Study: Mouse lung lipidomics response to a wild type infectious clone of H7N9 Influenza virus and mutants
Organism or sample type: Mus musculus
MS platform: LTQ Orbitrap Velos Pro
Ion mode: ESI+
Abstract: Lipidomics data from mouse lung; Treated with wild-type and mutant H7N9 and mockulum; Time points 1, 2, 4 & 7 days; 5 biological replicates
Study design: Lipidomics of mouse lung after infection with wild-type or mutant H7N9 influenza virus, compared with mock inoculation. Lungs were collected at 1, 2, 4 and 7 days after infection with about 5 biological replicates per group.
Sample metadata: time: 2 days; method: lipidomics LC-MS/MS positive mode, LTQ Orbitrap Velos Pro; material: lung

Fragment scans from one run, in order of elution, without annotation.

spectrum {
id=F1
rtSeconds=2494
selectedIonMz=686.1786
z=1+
  peak_mz      Int.
===================
 149.0441       262
 221.0840       110
 223.0629       281
 225.0423       193
 281.0503       107
 285.0077       334
 299.0596       185
 301.0571        67
 341.0161       185
 342.0171        52
 343.0117       111
 355.0684       999
 357.0654       141
 359.0277       318
 360.0286       100
 361.0248       225
 429.0885       119
 431.0822        75
}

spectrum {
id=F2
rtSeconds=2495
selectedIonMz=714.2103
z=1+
  peak_mz      Int.
===================
 154.9240       365
 210.9596       279
 265.2156       456
 303.2565       268
 355.0598       291
 371.1812       361
 375.2149       669
 376.2813       140
 393.2214       670
 394.3279       150
 401.2488       194
 419.3265       189
 449.2474       271
 457.2331       136
 475.4425       139
 577.5674       999
 578.6674       579
 669.4460       170
}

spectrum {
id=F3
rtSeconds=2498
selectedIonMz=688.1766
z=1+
  peak_mz      Int.
===================
 155.0101        87
 184.0716       109
 223.0619       291
 225.0459       127
 281.0504       167
 283.0471       130
 285.0081       353
 286.0101       211
 287.0057       200
 299.0601       193
 300.0609       149
 301.0594       147
 355.0680       936
 356.0683       454
 357.0662       999
 359.0283        88
 361.0245       139
 431.0839        91
}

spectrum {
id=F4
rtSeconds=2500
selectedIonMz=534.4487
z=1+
  peak_mz      Int.
===================
 169.1374       137
 194.9591        69
 346.2793        86
 404.3694       127
 433.4174        85
 435.5160        98
 446.2046        99
 447.4603       117
 470.3736        64
 471.2928       287
 474.4273       181
 476.6600       136
 488.6574       189
 489.4900       468
 490.5836        75
 499.4472       107
 516.4636       999
 517.3851       476
}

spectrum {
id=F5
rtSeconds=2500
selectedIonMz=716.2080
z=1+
  peak_mz      Int.
===================
  95.0852        55
  98.9836        50
 109.1013        36
 124.9986        43
 155.0096       291
 157.0139        37
 184.0723       999
 211.0353       126
 284.2318        37
 295.2697        38
 377.2223        34
 451.2743        35
 463.7996        38
 690.8314        35
}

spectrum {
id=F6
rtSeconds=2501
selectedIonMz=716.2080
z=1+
  peak_mz      Int.
===================
 184.0132       999
 211.1172       159
 353.4044       182
 355.1630       313
 356.1555       343
 357.1343       657
 371.0675       261
 372.1962       368
 373.0977       519
 377.3794       148
 451.3738       165
 578.9327       183
 579.7427       379
 609.4468       217
 657.4502       443
 671.4597       386
 697.6219       232
 698.6222       350
}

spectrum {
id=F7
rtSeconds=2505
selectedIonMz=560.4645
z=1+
  peak_mz      Int.
===================
 253.2383        59
 403.2939        55
 404.4269        37
 428.2351        36
 430.3351        50
 444.4447        42
 461.3444       999
 462.3857        57
 486.3852        44
 497.3994       153
 500.4988        66
 502.3748        62
 509.4371        41
 514.8379        70
 515.5671       138
 526.4619        42
 542.4473       292
 543.4452       143
}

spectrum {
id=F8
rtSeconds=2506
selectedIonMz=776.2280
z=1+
  peak_mz      Int.
===================
 184.0519       999
 281.1046       153
 355.0912       126
 371.0861       211
 390.3491        75
 392.3946        90
 429.1657       195
 445.1278       204
 503.1461       454
 519.2205       109
 591.6702       196
 593.6158        92
 635.6058        83
 716.5544        99
 717.5552       523
 741.1987       599
 757.6912       125
 758.6493       691
}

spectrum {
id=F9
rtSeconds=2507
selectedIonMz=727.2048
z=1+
  peak_mz      Int.
===================
  95.0855        56
 120.9656        68
 139.8592        49
 146.9812       999
 184.0724       773
 255.1732        54
 521.4547       265
 522.4575       230
 543.4362       384
 544.4366       287
 552.0085        53
 607.3533        49
 607.5638       210
 629.5435        80
 655.4763        49
 657.2127        56
 667.4199        78
 668.4307       114
}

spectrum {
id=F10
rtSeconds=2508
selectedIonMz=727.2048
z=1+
  peak_mz      Int.
===================
 184.0487        54
 454.5005        20
 542.5156        23
 543.5809       153
 544.5900        85
 607.6306        66
 628.7152        67
 629.5923       414
 664.4370        23
 667.4934       999
 668.5638       756
 669.4258        66
 681.4778        62
 682.5520       118
 708.8236        48
 709.6733        65
}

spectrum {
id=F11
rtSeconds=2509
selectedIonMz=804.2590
  peak_mz      Int.
===================
 184.0062       999
 281.0518        81
 355.0347        85
 371.1886        64
 429.0800       124
 444.3673        38
 445.1017        72
 503.1147       176
 519.2321        58
 563.2926        71
 605.6742        53
 619.5624       397
 717.5647        49
 741.1478       148
 744.5380        66
 745.5985        73
 785.6312        65
 786.6346       151
}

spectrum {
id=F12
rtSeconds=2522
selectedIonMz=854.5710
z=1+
  peak_mz      Int.
===================
  95.0858        23
 119.0840        21
 120.9656       215
 124.0364        58
 184.0723       429
 207.9970        56
 222.0124       999
 305.9790        28
 487.2190        74
 655.5054        84
 753.4852        37
 767.4543        79
}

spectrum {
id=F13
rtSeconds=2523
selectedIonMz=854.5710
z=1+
  peak_mz      Int.
===================
 183.9850        50
 221.9806       543
 487.3264        54
 549.4879        52
 588.4155        84
 609.6274        55
 610.5992       199
 633.5936       100
 647.6677        49
 655.5979       104
 669.6326       483
 753.5094       999
 767.4868       361
 796.3177        42
 809.4294        57
 822.7300        53
 836.5989       156
 837.4771        53
}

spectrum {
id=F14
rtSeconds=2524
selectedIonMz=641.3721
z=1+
  peak_mz      Int.
===================
 194.9770       955
 456.3454       121
 467.4479       134
 483.5126        97
 495.5709       107
 517.5835       999
 543.5590       124
 578.6211       202
 581.4769       183
 583.5355       160
 585.4423       168
 595.7833       226
 596.7770       264
 597.5130       160
 606.6893        93
 622.5146       236
 623.5347       835
 624.6521       211
}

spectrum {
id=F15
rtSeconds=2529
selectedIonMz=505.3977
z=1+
  peak_mz      Int.
===================
 221.1366        80
 276.3318        55
 281.0042       240
 282.0799       120
 283.0714       505
 343.2501       111
 344.0936        59
 417.2248       255
 442.4108        54
 445.5354       197
 447.3582       223
 459.4540       232
 460.4013       999
 469.4666       279
 470.4144        69
 487.5027       814
 488.4512       256
 489.1601       232
}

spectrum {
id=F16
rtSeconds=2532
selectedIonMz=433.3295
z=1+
  peak_mz      Int.
===================
  98.9838       999
 149.0224       440
 208.9518       143
 210.9491       175
 238.9984        23
 313.2744        23
 320.9190        31
}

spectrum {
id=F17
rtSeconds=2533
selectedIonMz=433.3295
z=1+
  peak_mz      Int.
===================
  85.1104       334
  99.1113       161
 127.1372       607
 141.0914       649
 148.9799       249
 210.9760        31
 275.1060       898
 289.0935       999
 293.2247       251
 307.2797       309
 319.0481        57
 320.9287       405
 321.9149        54
 322.9215       344
 377.1283        46
 388.2994        34
 415.3942       113
 416.4064        78
}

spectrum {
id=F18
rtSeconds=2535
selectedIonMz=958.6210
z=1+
  peak_mz      Int.
===================
 270.1518        79
 286.9907       280
 651.6399       200
 652.5165       176
 653.6548       999
 716.5999        94
 776.5291        98
 788.2679        90
 839.4823       118
 873.4363        93
 876.6515       146
 882.6149       104
 894.5664        77
 896.3043        82
 898.6852       156
 899.7168        95
 900.9341        90
 940.7556       346
}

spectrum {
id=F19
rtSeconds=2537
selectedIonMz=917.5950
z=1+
  peak_mz      Int.
===================
 219.2236       252
 287.0294       180
 346.2087       330
 469.4908       173
 470.4068       526
 471.4843       151
 524.4808       141
 564.4151       205
 612.6382       394
 629.7667       235
 686.5786       201
 742.5833       229
 798.8881       192
 799.6896       999
 857.5454       142
 858.8429       159
 860.2017       270
 899.6162       785
}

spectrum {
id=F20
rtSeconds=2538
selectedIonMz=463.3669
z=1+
  peak_mz      Int.
===================
  85.0946       211
  99.0850       317
 141.0679       621
 142.0707       307
 155.1539       382
 156.1594       327
 289.1037       287
 290.1010       620
 291.1218       573
 303.2062       214
 304.1436       474
 305.1456       579
 308.1730       220
 309.2085       269
 323.1918       188
 351.2213       239
 445.4963       791
 446.1290       999
}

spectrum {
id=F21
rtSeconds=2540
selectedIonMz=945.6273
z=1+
  peak_mz      Int.
===================
 203.1263        75
 219.1027       237
 261.0731       190
 279.0705       248
 346.1638        53
 362.2552       301
 470.1978        52
 524.0531        75
 579.4876       163
 580.4273        61
 624.4697       999
 725.5885        92
 770.2244        77
 783.6592        81
 787.6718        71
 799.6134       193
 885.7758        54
 927.7925        87
}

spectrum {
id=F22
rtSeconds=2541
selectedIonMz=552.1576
  peak_mz      Int.
===================
 123.1475        96
 125.0448        39
 137.0599        73
 139.0792        25
 151.0768        49
 165.0875        43
 221.1699       103
 237.0777        32
 239.1666       999
 240.1529       149
 295.2997        27
 297.3441        24
}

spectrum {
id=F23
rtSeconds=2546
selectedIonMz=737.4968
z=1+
  peak_mz      Int.
===================
  91.0200        22
  95.0852        42
 111.1294        24
 118.0491       169
 121.9105        31
 124.9991        32
 130.8394        27
 171.9217        24
 184.0722       999
 185.0755       225
 186.0768       102
 247.8455        27
 287.8346        25
 289.8114        21
 565.5377        26
 635.7758        25
}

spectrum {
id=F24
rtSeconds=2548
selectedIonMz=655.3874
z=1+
  peak_mz      Int.
===================
 195.0647       999
 299.2805       206
 356.2918       314
 371.3751       338
 395.3676       200
 467.1854       205
 470.4013       253
 525.4588       222
 580.6638       175
 591.7676       262
 592.7358       667
 595.5977       428
 597.6387       307
 599.4077       526
 610.5908       259
 636.7811       320
 637.6037       740
 638.5258       526
}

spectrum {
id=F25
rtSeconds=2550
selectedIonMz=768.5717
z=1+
  peak_mz      Int.
===================
  95.0853        57
 109.1007        46
 123.1162        35
 137.1319        24
 184.0723        59
 198.9733       400
 199.9767        22
 216.9836        33
 239.2357        97
 313.2723       170
 489.2566        28
 511.2383        25
 551.5005       999
}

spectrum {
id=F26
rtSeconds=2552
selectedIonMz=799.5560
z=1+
  peak_mz      Int.
===================
 124.9990        23
 184.0722       999
 185.0757        91
 193.0362       444
 219.1730       311
 234.1594        81
 262.1508        22
 283.9801        23
 305.9798        24
 307.1151        51
 363.1774       224
 541.5156        23
 559.2900        31
 616.5082        39
 799.5470        43
}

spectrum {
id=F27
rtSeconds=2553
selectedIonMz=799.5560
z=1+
  peak_mz      Int.
===================
 184.0485       203
 192.9834       100
 363.1195       205
 525.2489       247
 552.6078       172
 581.4525       427
 607.5679       487
 614.5957       177
 627.6865       102
 687.4917       147
 701.7876       149
 739.4957       103
 740.6747       181
 741.7108       159
 743.5131       999
 754.2585       100
 781.6641       708
 782.7394       106
}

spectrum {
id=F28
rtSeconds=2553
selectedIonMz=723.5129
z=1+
  peak_mz      Int.
===================
 110.0989        24
 110.9009        23
 146.9811       125
 184.0724       197
 185.0761        41
 331.9319        24
 393.3189        26
 485.1678        35
 536.6464        24
 540.4724       999
 597.4893        32
 664.4639       264
}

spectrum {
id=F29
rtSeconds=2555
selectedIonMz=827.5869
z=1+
  peak_mz      Int.
===================
 269.2189        28
 324.2576       270
 361.2490       120
 441.1853        27
 496.2969        56
 542.3726       274
 583.5358       999
 767.5106        74
 768.5339        79
 782.5470       229
 809.5374        83
}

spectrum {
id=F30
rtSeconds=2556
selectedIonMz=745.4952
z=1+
  peak_mz      Int.
===================
 183.9732        28
 194.9211       999
 415.1948        29
 489.2117        62
 507.2807        21
 551.5286       845
 573.5251       461
 591.4985        90
 727.5438        38
}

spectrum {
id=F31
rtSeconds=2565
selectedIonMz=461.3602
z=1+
  peak_mz      Int.
===================
  99.0942       287
 113.0810        69
 141.0774       640
 148.9585       100
 155.0611       551
 167.0261        26
 289.0542       999
 302.3291       110
 303.1419       800
 307.1645       326
 321.2214       296
}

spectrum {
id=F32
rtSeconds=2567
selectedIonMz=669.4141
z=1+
  peak_mz      Int.
===================
 195.0237       132
 416.0938       173
 431.1124       213
 432.1049       787
 474.1584       256
 484.4026       142
 504.2140       319
 522.2230       163
 544.5545       319
 563.4513       292
 564.1700       900
 606.6041       152
 611.3889       845
 613.3388       999
 623.7112       350
 624.5357       591
 650.6233       216
 651.6104       490
}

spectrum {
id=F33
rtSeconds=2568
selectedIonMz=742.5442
  peak_mz      Int.
===================
 184.0583       412
 379.2378        71
 391.3328        45
 545.4999        47
 559.6558        73
 563.4473        64
 601.5386       683
 611.4642        94
 637.4933        55
 644.5311       111
 661.4875        53
 679.6045       117
 682.6233       100
 683.4663       999
 697.5349       370
 698.6699        52
 724.6252       245
 725.6217       117
}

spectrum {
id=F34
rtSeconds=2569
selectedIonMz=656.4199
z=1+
  peak_mz      Int.
===================
 444.1778        39
 499.2372       342
 500.2407       999
 555.2999       125
 556.3026       775
 612.3646       176
}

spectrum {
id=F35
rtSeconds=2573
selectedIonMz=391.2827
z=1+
  peak_mz      Int.
===================
 113.0816       280
 148.9603       952
 166.9934       202
 261.0762       222
 279.1279       999
 373.2975        63
}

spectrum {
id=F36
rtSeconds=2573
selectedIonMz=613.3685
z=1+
  peak_mz      Int.
===================
 388.1155        47
 389.1184        47
 443.1751        45
 444.1780       246
 445.1813       308
 499.2370        61
 500.2406       461
 501.2438       999
 557.3060        41
}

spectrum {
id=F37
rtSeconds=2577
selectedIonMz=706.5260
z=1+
  peak_mz      Int.
===================
 124.9993        27
 184.0725       999
 185.0761       243
 186.0768       112
}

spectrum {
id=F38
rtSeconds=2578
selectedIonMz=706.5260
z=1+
  peak_mz      Int.
===================
 184.0237       999
 185.0207       335
 185.9952       136
}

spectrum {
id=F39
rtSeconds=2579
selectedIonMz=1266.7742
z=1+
  peak_mz      Int.
===================
 421.9543       552
 536.8621       347
 600.4146       271
 637.5873       305
 674.3928       301
 743.5184       320
 761.7778       491
 852.6565       460
 880.6104       999
 902.6655       141
 923.6537       825
 938.6637       715
 948.8641       518
1000.0433       347
1072.9740       222
1119.2924       210
1206.8335       436
1237.1420       234
}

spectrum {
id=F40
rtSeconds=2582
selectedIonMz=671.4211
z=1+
  peak_mz      Int.
===================
 195.0930       137
 356.0965       124
 417.8054       119
 431.4272       104
 433.3107       118
 475.3624       108
 566.2033       217
 573.5989       354
 608.5660       231
 611.5913       364
 612.5177       999
 613.5339       531
 615.0530       162
 625.6424       218
 626.5377       724
 652.5809       119
 653.5556       360
 654.3906       214
}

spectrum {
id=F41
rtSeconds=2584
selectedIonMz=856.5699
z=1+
  peak_mz      Int.
===================
 183.9729       999
 184.9788       258
 186.0622        59
 551.5845        39
 569.3947        25
 584.6004        28
 650.6445        31
 671.5262       766
 769.5786        80
 838.5662        95
}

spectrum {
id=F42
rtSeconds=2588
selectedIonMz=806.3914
  peak_mz      Int.
===================
 184.0409       999
 185.0155       175
 186.1055        24
 194.9962       272
 195.9197        44
 222.0131        96
 621.5687        36
 704.6438        60
 705.6182        31
 787.6370        25
 788.7050        53
}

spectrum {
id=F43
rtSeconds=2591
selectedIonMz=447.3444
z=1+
  peak_mz      Int.
===================
  85.1077       174
  99.0818       155
 141.0661       602
 149.0325        70
 289.0850       999
 307.1585       270
 431.1757        21
}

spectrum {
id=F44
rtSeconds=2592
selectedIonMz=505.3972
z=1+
  peak_mz      Int.
===================
 221.1776       104
 265.2760        77
 281.0591       157
 283.1122       233
 349.3318        70
 417.1096       164
 442.3953       230
 445.4533       153
 447.2385       109
 459.3781        73
 460.3868       695
 461.4017        72
 469.4695        85
 487.4209       999
 488.4131       419
 489.1769       319
 496.8173       197
 505.4013       146
}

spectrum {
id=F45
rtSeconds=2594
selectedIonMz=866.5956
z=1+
  peak_mz      Int.
===================
 258.1021       445
 373.1736       152
 431.2089       156
 505.3149       167
 563.2112       219
 579.4175       171
 580.3516       163
 581.2542       200
 609.5690       576
 653.2162       206
 654.5899       180
 655.3048       628
 681.7177       999
 726.7543       442
 765.7943       175
 787.2706       152
 803.3615       890
 848.6249       504
}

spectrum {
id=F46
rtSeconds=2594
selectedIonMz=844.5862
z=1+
  peak_mz      Int.
===================
 122.0807       325
 184.0722       999
 198.9732       115
 221.0675        90
 237.0631        96
 263.8553        38
 263.8723        41
 264.2683       224
 505.2258        60
 556.2610        46
 627.5283       280
 698.0487        44
 781.7551        47
 803.0431        51
}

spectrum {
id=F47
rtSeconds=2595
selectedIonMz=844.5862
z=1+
  peak_mz      Int.
===================
 184.0606        44
 520.6183        21
 551.6298       238
 600.6802        32
 610.6388        26
 627.5720       999
 628.6609        35
 659.6080       235
 784.5486        43
 826.5253       117
}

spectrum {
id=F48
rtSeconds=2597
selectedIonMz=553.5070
  peak_mz      Int.
===================
 123.0606       120
 124.0419        60
 125.0596        50
 137.0314       117
 138.0820        52
 151.0638        51
 152.0175        33
 165.1092        52
 166.0639        31
 221.1767        84
 222.1693        78
 239.1701       999
 240.1726       919
 241.1467       118
 295.2446        28
 296.3024        28
 297.3470        26
 298.2623        28
}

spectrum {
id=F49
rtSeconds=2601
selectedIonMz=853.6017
  peak_mz      Int.
===================
 269.2797        24
 324.3087        96
 350.4292        86
 361.2675        68
 387.3596       115
 441.3306        22
 542.3774       113
 568.3427        83
 608.8638        27
 609.6293       999
 610.4581        28
 768.5735        61
 793.7714        22
 808.5641       204
}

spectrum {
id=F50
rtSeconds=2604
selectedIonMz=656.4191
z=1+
  peak_mz      Int.
===================
 443.1760        41
 499.2370       999
 555.2993       653
 611.3611       140
}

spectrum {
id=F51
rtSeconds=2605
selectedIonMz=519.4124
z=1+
  peak_mz      Int.
===================
 237.1967        74
 261.1437        75
 281.0890       159
 385.3995        72
 387.4535        92
 415.1252        98
 416.0966        72
 435.2195        82
 456.2478       183
 459.3705        86
 460.3652       107
 473.4168       241
 474.4026       971
 475.5037       133
 500.7948       445
 501.5148       999
 502.4857       294
 503.2491       146
}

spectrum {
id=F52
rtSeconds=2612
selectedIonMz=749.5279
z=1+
  peak_mz      Int.
===================
 183.9718       999
 184.9334       214
 364.2697       166
 390.4201        76
 493.4729       104
 564.6549       140
 576.5651       146
 577.6558       455
 578.6539       459
 606.6052        65
 608.6298       155
 650.5670        85
 686.6948       154
 690.5828       292
 691.6823       279
 704.6871       141
 731.6163       829
 732.5739        85
}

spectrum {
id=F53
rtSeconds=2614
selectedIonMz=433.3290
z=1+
  peak_mz      Int.
===================
  85.1096       298
  99.0256       138
 127.0509       643
 141.0376       605
 148.9396       211
 268.9807        54
 275.0806       999
 289.1385       884
 293.1155       299
 307.1956       254
 318.9902        46
 320.9033       458
 322.9274       322
 370.3201        42
 377.1471        44
 388.3102        47
 415.3279       175
 416.4106        69
}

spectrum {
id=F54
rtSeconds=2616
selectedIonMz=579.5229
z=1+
  peak_mz      Int.
===================
 135.0594        72
 149.1089        70
 150.1216        92
 151.1359        77
 239.1830       364
 240.1884       430
 241.1926       178
 247.2821       113
 248.2881       179
 249.1830        84
 265.2435       764
 266.2086       999
 267.2233       468
 322.3131       201
 323.2743       211
 504.5577        98
 505.5118       270
 561.5271       164
}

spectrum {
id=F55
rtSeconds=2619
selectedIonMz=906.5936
  peak_mz      Int.
===================
 281.1201       116
 341.0303       257
 355.1739       585
 429.0349       999
 430.2633       152
 503.2935       127
 591.5637       114
 601.5114       544
 633.6063       195
 646.6852       144
 647.5879       114
 651.4087       111
 846.5691       147
 848.6614       633
 871.7463       111
 888.4508       288
 889.1953       324
 889.9109       177
}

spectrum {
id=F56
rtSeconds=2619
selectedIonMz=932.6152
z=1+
  peak_mz      Int.
===================
 268.9799        22
 277.0956        22
 286.9889       999
 287.9920       146
 305.0005        68
 309.1263        20
 627.5234        22
}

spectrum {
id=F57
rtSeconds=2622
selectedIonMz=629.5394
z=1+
  peak_mz      Int.
===================
 203.2032        31
 204.2086        30
 269.3146        54
 270.2138        62
 271.2314        21
 341.3447       547
 342.3421       999
 343.3109       491
 344.2239        35
 345.3068        21
 396.3764        22
 611.6615        24
}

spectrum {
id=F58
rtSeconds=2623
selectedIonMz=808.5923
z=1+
  peak_mz      Int.
===================
 184.0493       385
 231.1561        68
 517.5106        63
 526.3446        67
 535.5674       164
 577.6516       193
 578.6967        69
 591.7050        64
 609.6217       814
 623.6625       999
 627.7972        76
 667.6729       128
 689.6438        94
 707.6714       209
 726.5565        71
 745.5233        85
 790.6724       268
 791.7418        53
}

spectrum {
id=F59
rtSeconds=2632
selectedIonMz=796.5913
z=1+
  peak_mz      Int.
===================
  95.0852        62
  97.1009        29
 109.1007        48
 135.1160        25
 184.0723       158
 239.2357        37
 240.2388        25
 265.2510        51
 266.2550        44
 313.2721        34
 314.2754        42
 339.2880       104
 340.2910        51
 341.2942        27
 577.5158       132
 578.5190       288
 579.5229       999
 625.5144        65
}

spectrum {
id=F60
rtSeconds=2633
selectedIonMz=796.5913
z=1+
  peak_mz      Int.
===================
 577.6165       174
 578.6277       319
 579.5524       999
 580.1969        52
 625.5717       142
}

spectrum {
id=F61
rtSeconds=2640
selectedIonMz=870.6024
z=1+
  peak_mz      Int.
===================
 184.1057        90
 287.2331        32
 341.3774        39
 565.5113        43
 577.5714       999
 651.6270        50
 652.7717       101
 653.6240       511
 683.6201        37
 685.6249       154
 729.5231        45
 771.7214        38
 807.3048        32
 807.9174        32
 810.5258       123
 812.6753        69
 813.6847        33
 852.7220       222
}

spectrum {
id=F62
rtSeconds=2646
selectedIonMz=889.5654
  peak_mz      Int.
===================
 270.2400        34
 341.3469        36
 342.3563        67
 343.3568        55
 344.3879        32
 591.3907        35
 605.3957        33
 610.7155        43
 627.6145       232
 628.6232       323
 629.6273       999
 704.7157        61
 731.6283        37
 813.6394        58
 829.5664        41
 831.6294        73
 871.7168        96
 872.8204        29
}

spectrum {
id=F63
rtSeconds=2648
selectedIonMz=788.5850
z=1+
  peak_mz      Int.
===================
 183.9615       377
 210.9406        51
 399.2288        70
 457.3167        38
 532.2397        32
 575.5472        71
 603.5901       999
 615.6863        41
 616.5381       504
 617.6184        45
 634.6355        95
 647.5693       644
 730.6625       318
 731.6486        38
 732.5868        70
 752.7886        39
 769.7836        32
 770.7112       215
}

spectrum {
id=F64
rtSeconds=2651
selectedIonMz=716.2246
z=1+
  peak_mz      Int.
===================
 183.9877       242
 223.0533        28
 280.9794        72
 296.9992        63
 341.0528        47
 355.0586       245
 371.0571       265
 429.1063       999
 445.0760       463
 519.1175        72
 547.5920        68
 651.1575       102
 653.4313        24
 667.0591       559
 667.7483        28
 681.2343       475
 698.5833        45
}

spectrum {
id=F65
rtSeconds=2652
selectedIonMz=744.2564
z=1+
  peak_mz      Int.
===================
 184.0554        89
 281.0831        60
 297.0341        56
 341.0562        55
 355.0693       271
 371.0912       224
 429.1045       999
 445.1268       387
 519.2066        64
 525.3201        40
 526.2596        30
 651.2388        39
 667.1119       258
 681.2201       270
 684.5219        70
 687.5646        27
 688.4419        46
 726.6549        64
}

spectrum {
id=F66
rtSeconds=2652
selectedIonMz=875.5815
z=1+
  peak_mz      Int.
===================
  91.9167        51
 116.9672        59
 124.9973        74
 180.8098        50
 184.0721       154
 198.9731       170
 217.1561        84
 219.1730       999
 227.1601        53
 234.1594        79
 249.0630        77
 269.0652        54
 307.1154       184
 552.8671        59
 582.6479        53
 754.0548        55
 793.4936        97
 865.7587        57
}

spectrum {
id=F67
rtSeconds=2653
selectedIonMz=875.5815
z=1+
  peak_mz      Int.
===================
 219.1901       135
 346.1378        64
 362.2300        79
 524.4113        44
 564.3270       260
 579.4247        59
 624.4476       999
 742.5374        41
 743.4814       175
 783.6957       224
 787.6394        48
 793.6300        66
 798.9702        47
 799.5831       681
 812.6302        46
 828.6560        74
 830.5858        90
 857.7295        67
}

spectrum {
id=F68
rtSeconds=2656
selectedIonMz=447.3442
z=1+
  peak_mz      Int.
===================
  99.1188       163
 141.1034       802
 148.9809        80
 289.1140       999
 307.1825       322
 429.4776        23
 431.1397        43
}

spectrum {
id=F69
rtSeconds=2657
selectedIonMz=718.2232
  peak_mz      Int.
===================
 184.0410       151
 281.1187        83
 297.0753        90
 355.1094       208
 356.1374        66
 357.0866       146
 371.1291       229
 373.1559       203
 429.0955       399
 430.2217       284
 431.0784       889
 445.1624       205
 446.1338       159
 447.1453       459
 521.1666        66
 653.0702       137
 669.0870       999
 683.2424       689
}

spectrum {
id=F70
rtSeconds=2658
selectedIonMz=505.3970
  peak_mz      Int.
===================
 167.0880       109
 263.2469       101
 281.9822       189
 341.3693        85
 407.4063        91
 424.3417       113
 431.3285       100
 442.2950       194
 445.4456       150
 447.2703       120
 459.6673       255
 460.3340       999
 471.2932        94
 477.4781       108
 486.6744       168
 487.5213       986
 488.5211       312
 489.1954       241
}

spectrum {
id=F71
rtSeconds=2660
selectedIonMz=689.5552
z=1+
  peak_mz      Int.
===================
 184.0249       999
 548.5146       134
 671.6161       108
}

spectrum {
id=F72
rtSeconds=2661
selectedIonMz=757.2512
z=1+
  peak_mz      Int.
===================
 183.9647       999
 185.0986       242
 186.0485        95
 476.3259        39
 550.3956        46
 573.5735        89
 613.2800        37
 659.6248        30
 667.6453        29
 683.7533        37
 693.6450        30
 697.5751       185
 698.5820       154
 699.5446        46
 737.5387        38
 738.8240       134
 739.6606        83
 740.7418        69
}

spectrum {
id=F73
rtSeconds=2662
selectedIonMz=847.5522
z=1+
  peak_mz      Int.
===================
 184.0804       276
 486.5951       126
 578.6720       135
 602.6396       265
 603.6796       531
 627.6300       170
 630.7242       124
 648.6101        93
 662.7798       440
 675.6003       241
 771.6793       129
 784.5741       121
 788.6628       167
 789.4976       175
 811.5403       104
 825.7732       124
 829.5875       999
 830.5551       264
}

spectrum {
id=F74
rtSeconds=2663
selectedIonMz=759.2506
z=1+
  peak_mz      Int.
===================
 184.0034       999
 185.0341        68
 280.9759       242
 282.0255        85
 341.2126        34
 356.3137        32
 416.0840        30
 429.1344       116
 430.1340       123
 502.9718       144
 504.1385       210
 580.1493        34
 587.5211        32
 696.2581        47
 699.6743        60
 715.7482        30
 740.6876        71
 741.6362       154
}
